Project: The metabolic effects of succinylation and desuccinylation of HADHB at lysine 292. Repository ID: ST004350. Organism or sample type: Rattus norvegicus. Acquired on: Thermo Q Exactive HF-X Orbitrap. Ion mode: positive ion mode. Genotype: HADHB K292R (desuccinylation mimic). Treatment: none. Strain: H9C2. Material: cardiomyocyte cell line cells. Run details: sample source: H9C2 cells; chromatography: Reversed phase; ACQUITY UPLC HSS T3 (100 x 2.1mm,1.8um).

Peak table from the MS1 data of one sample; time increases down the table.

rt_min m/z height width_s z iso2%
6.60 189.638 1.1e6 22 - -
6.61 478.295 5.8e6 9 1 -
6.61 374.364 5.8e6 7 1 -
6.61 219.175 3.7e6 13 - -
6.61 111.117 1.6e6 40 - -
6.61 820.613 1.5e6 7 - -
6.61 779.584 1.5e6 8 - -
6.61 183.134 1.4e6 17 - -
6.61 78.400 1.0e6 6 - -
6.62 731.535 8.7e6 39 - -
6.62 719.586 7.8e6 7 - -
6.62 834.677 6.4e6 2 1 -
6.62 678.508 6.3e6 24 - -
6.62 774.608 5.7e6 11 - -
6.62 84.507 5.2e6 39 - -
6.62 238.035 4.9e6 5 - -
6.62 81.393 4.4e6 28 - -
6.62 147.080 4.3e6 5 - -
6.62 252.159 4.2e6 4 - -
6.62 733.621 4.1e6 44 - -
6.62 742.576 4.0e6 23 - -
6.62 745.561 3.6e6 17 - -
6.62 84.284 2.9e6 37 - -
6.62 288.199 2.8e6 13 - -
6.62 676.540 2.6e6 16 - -
6.62 84.511 2.5e6 40 - -
6.62 87.398 2.3e6 22 - -
6.62 78.285 2.1e6 32 - -
6.62 175.889 1.8e6 25 - -
6.62 415.242 1.8e6 7 - -
6.62 734.646 1.6e6 19 - -
6.62 81.507 1.6e6 18 - -
6.62 161.132 1.6e6 13 - -
6.62 87.401 1.5e6 13 - -
6.62 87.175 1.2e6 8 - -
6.62 125.570 1.1e6 5 - -
6.64 327.297 7.3e6 5 - -
6.64 836.617 6.6e6 26 1 -
6.64 461.369 6.0e6 5 - -
6.64 326.292 4.9e6 5 - -
6.64 874.690 4.7e6 4 - -
6.64 781.559 4.4e6 10 - -
6.64 460.359 4.4e6 4 - -
6.64 344.301 4.4e6 8 - -
6.64 796.586 3.6e6 27 1 -
6.64 455.380 3.4e6 4 - -
6.64 416.316 2.7e6 4 - -
6.64 81.396 2.5e6 22 - -
6.64 84.287 2.5e6 36 - -
6.64 566.321 2.3e6 3 - -
6.64 97.297 2.1e6 4 - -
6.64 84.622 1.6e6 23 - -
6.64 177.127 1.6e6 5 - -
6.64 86.951 1.6e6 8 - -
6.64 84.398 1.4e6 21 - -
6.64 583.507 1.3e6 6 - -
6.65 744.589 6.6e6 13 - -
6.65 228.269 2.7e6 12 - -
6.65 693.563 2.5e6 7 - -
6.65 120.102 1.8e6 24 - -
6.65 833.585 1.6e6 9 - -
6.65 484.281 1.5e6 3 - -
6.65 82.951 1.4e6 21 - -
6.66 387.290 8.3e6 5 1 -
6.66 78.173 5.1e6 42 - -
6.66 297.082 4.5e6 4 - -
6.66 675.542 4.2e6 22 - -
6.66 795.612 3.9e6 18 - -
6.66 338.342 3.4e6 15 - -
6.66 679.505 3.3e6 3 - -
6.66 105.083 2.6e6 4 - -
6.66 81.505 2.2e6 21 - -
6.66 190.141 1.7e6 23 - -
6.66 418.330 1.7e6 4 - -
6.66 190.150 1.7e6 18 - -
6.66 183.142 1.1e6 13 - -
6.66 145.101 8.7e5 4 - -
6.67 223.064 7.1e6 5 - -
6.67 437.345 3.5e6 4 - -
6.67 181.122 2.6e6 7 - -
6.67 818.598 2.4e6 7 - -
6.67 90.065 1.6e6 21 - -
6.67 109.522 1.6e6 8 - -
6.70 286.311 5.4e6 5 - -
6.70 189.164 3.4e6 3 - -
6.71 271.319 4.2e6 24 - -
6.71 280.264 3.2e6 5 - -
6.72 101.093 6.9e6 7 - -
6.72 425.343 6.2e6 5 - -
6.72 371.239 5.1e6 4 - -
6.72 764.558 3.1e6 10 - -
6.73 454.339 6.7e6 5 - -
6.73 393.287 5.3e6 4 - -
6.73 415.267 5.0e6 5 - -
6.73 305.232 4.5e6 5 - -
6.73 333.264 4.2e6 8 - -
6.73 356.352 3.8e6 9 - -
6.73 745.550 2.7e6 7 - -
6.73 101.340 2.1e6 5 - -
6.75 277.237 7.0e6 4 - -
6.75 294.264 6.3e6 5 - -
6.75 792.584 5.5e6 4 - -
6.76 431.296 7.5e6 5 - -
6.76 343.247 7.3e6 4 - -
6.76 558.426 5.6e6 4 - -
6.76 409.318 5.1e6 4 - -
6.76 927.875 4.6e6 3 - -
6.76 394.315 3.7e6 10 - -
6.76 136.062 2.6e6 13 - -
6.77 928.878 7.2e6 4 1 -
6.77 350.290 5.3e6 10 - -
6.77 547.503 3.0e6 5 - -
6.77 102.092 2.0e6 11 - -
6.78 403.245 4.4e6 7 - -
6.78 522.504 4.4e6 4 - -
6.78 135.080 3.5e6 6 - -
6.78 475.327 2.8e6 3 - -
6.78 111.021 2.7e6 7 - -
6.78 75.064 2.3e6 7 - -
6.78 727.548 2.2e6 12 - -
6.80 163.075 5.7e6 2 - -
6.80 205.123 3.2e6 6 - -
6.80 679.506 2.4e6 10 - -
6.80 84.619 1.9e6 11 - -
6.81 748.586 4.3e6 10 - -
6.81 778.569 4.2e6 12 - -
6.81 898.695 4.0e6 4 - -
6.81 124.082 2.2e6 4 - -
6.81 98.985 2.0e6 4 - -
6.81 268.103 1.8e6 6 - -
6.81 405.502 1.7e6 5 - -
6.82 504.306 3.5e6 11 - -
6.82 547.359 2.4e6 8 - -
6.82 755.538 2.2e6 8 - -
6.82 700.527 2.1e6 9 - -
6.82 691.558 2.1e6 5 - -
6.82 140.011 1.6e6 9 - -
6.82 81.617 1.3e6 10 - -
6.83 792.593 7.6e6 10 - -
6.83 794.609 7.4e6 10 - -
6.83 518.324 3.3e6 4 - -
6.83 219.175 2.6e6 7 - -
6.83 296.259 2.3e6 6 - -
6.83 798.594 2.2e6 5 - -
6.83 121.028 2.1e6 4 - -
6.85 332.331 4.6e6 8 - -
6.85 763.594 3.1e6 10 - -
6.85 271.227 2.0e6 7 - -
6.85 81.505 1.9e6 10 - -
6.85 361.276 1.7e6 4 - -
6.85 150.027 1.5e6 4 - -
6.85 81.507 1.4e6 7 - -
6.85 149.096 1.2e6 4 - -
6.85 82.951 1.0e6 8 - -
6.86 530.322 6.3e6 7 - -
6.86 190.050 4.0e6 11 - -
6.86 774.596 3.8e6 7 - -
6.86 296.186 3.4e6 4 - -
6.86 735.502 3.1e6 7 - -
6.86 617.459 2.9e6 16 - -
6.86 252.052 2.7e6 4 - -
6.86 745.561 2.5e6 5 - -
6.86 675.549 2.4e6 7 - -
6.86 723.520 1.9e6 11 - -
6.86 714.650 1.5e6 6 - -
6.86 139.146 1.3e6 8 - -
6.86 130.065 1.2e6 9 - -
6.86 118.065 9.9e5 5 - -
6.87 704.525 8.0e6 10 1 -
6.87 834.606 6.9e6 10 - -
6.87 433.177 6.2e6 4 1 -
6.87 744.589 5.4e6 10 - -
6.87 309.206 2.8e6 3 - -
6.87 305.231 2.5e6 4 - -
6.87 736.509 2.4e6 6 - -
6.87 369.352 2.2e6 11 - -
6.87 450.204 2.1e6 4 - -
6.87 201.164 1.9e6 4 - -
6.87 120.102 1.8e6 7 - -
6.87 761.503 1.5e6 7 - -
6.87 128.143 1.5e6 8 - -
6.87 775.615 1.4e6 7 - -
6.87 190.150 1.2e6 7 - -
6.88 249.185 8.7e6 4 - -
6.88 235.170 6.9e6 4 - -
6.88 161.096 3.9e6 4 - -
6.88 415.267 2.6e6 5 - -
6.88 697.541 2.2e6 10 - -
6.88 122.097 1.6e6 9 - -
6.88 360.298 1.5e6 6 - -
6.88 127.123 1.4e6 4 - -
6.88 300.289 1.3e6 4 - -
6.88 343.288 1.2e6 6 - -
6.90 349.257 6.5e6 5 1 -
6.90 242.284 6.1e6 13 - -
6.90 204.138 5.5e6 4 - -
6.90 322.258 3.6e6 4 - -
6.90 352.212 2.3e6 4 - -
6.90 728.518 2.0e6 7 - -
6.90 691.548 1.9e6 8 - -
